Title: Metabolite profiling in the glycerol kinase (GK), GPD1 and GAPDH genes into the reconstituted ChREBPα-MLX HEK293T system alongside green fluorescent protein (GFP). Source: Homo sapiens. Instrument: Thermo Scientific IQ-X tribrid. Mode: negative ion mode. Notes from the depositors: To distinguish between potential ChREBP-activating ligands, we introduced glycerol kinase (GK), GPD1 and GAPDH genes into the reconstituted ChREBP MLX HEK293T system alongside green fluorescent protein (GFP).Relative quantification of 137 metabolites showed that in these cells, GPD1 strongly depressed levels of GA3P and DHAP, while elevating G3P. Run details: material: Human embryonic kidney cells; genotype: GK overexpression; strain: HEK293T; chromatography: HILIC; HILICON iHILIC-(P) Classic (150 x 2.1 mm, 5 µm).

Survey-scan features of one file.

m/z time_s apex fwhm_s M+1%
136.042 451 1.4e4 17 -
144.067 452 2.1e5 7 -
80.965 452 1.9e5 9 -
129.541 452 1.9e5 7 -
87.009 452 1.5e5 16 -
651.116 452 1.5e5 9 18
254.078 452 1.5e5 7 -
328.058 452 1.4e5 10 -
143.046 452 1.2e5 7 -
177.034 452 1.1e5 7 -
402.164 452 1.0e5 7 -
179.046 452 9.5e4 6 -
431.091 452 9.1e4 13 -
160.007 452 8.6e4 7 -
153.532 452 8.5e4 7 -
635.141 452 8.1e4 7 -
95.980 452 7.9e4 38 -
114.902 452 7.2e4 38 -
85.004 452 7.2e4 29 -
262.086 452 6.8e4 6 -
153.067 452 6.3e4 9 -
126.031 452 6.2e4 32 -
96.977 452 5.5e4 10 -
307.498 452 4.6e4 6 -
324.087 452 4.5e4 6 -
305.045 452 4.5e4 12 -
88.004 452 4.5e4 28 -
304.664 452 4.4e4 6 -
197.057 452 4.2e4 6 -
265.148 452 4.2e4 6 -
304.061 452 4.1e4 7 -
116.899 452 4.0e4 7 -
135.045 452 3.8e4 32 -
321.087 452 3.4e4 7 -
210.088 452 3.3e4 6 -
76.770 452 3.2e4 6 -
122.025 452 3.1e4 25 -
260.088 452 3.1e4 6 -
104.035 452 3.0e4 15 -
126.056 452 2.6e4 28 -
189.054 452 2.6e4 7 -
106.041 452 2.5e4 10 -
212.075 452 2.5e4 37 -
100.004 452 2.4e4 20 -
141.067 452 2.3e4 6 -
83.025 452 2.2e4 16 -
94.030 452 2.1e4 13 -
76.771 452 1.9e4 9 -
141.019 452 1.9e4 7 -
712.139 452 1.8e4 10 -
91.040 452 1.8e4 16 -
97.029 452 1.7e4 12 -
171.139 452 1.7e4 6 -
110.036 452 1.7e4 12 -
140.046 452 1.6e4 22 -
91.022 452 1.4e4 35 -
100.077 452 1.4e4 7 -
228.099 452 1.4e4 7 -
146.040 455 1.8e5 12 -
145.056 455 1.0e5 7 -
146.037 455 7.5e4 12 -
128.038 455 7.1e4 12 -
123.045 455 1.8e4 40 -
101.072 456 8.7e4 9 -
84.045 456 8.7e4 9 -
95.025 456 5.2e4 13 -
86.025 456 4.8e4 13 -
167.044 456 2.8e4 15 -
99.056 456 2.5e4 10 -
72.993 456 1.7e4 13 -
144.601 456 1.4e4 7 -
103.053 456 1.3e4 7 -
331.055 458 2.0e5 6 -
267.072 458 2.0e5 10 11
147.043 458 1.7e5 9 -
315.081 458 1.3e5 6 -
134.047 458 1.2e5 40 -
125.036 458 1.1e5 9 -
184.002 458 7.7e4 13 -
204.051 458 6.4e4 9 -
330.071 458 5.9e4 7 -
115.051 458 5.8e4 7 -
129.019 458 5.7e4 10 -
82.030 458 5.7e4 12 -
314.097 458 5.6e4 6 -
222.044 458 5.6e4 7 -
100.040 458 5.5e4 13 -
168.028 458 5.2e4 12 -
187.072 458 4.5e4 9 -
183.018 458 3.7e4 12 -
250.093 458 3.5e4 6 -
118.992 458 3.4e4 13 -
434.123 458 3.2e4 9 -
146.514 458 3.0e4 7 -
283.264 458 3.0e4 41 -
611.144 458 2.9e4 13 -
329.087 458 2.8e4 6 -
145.580 458 2.8e4 9 -
315.069 458 2.6e4 6 -
110.025 458 2.5e4 38 -
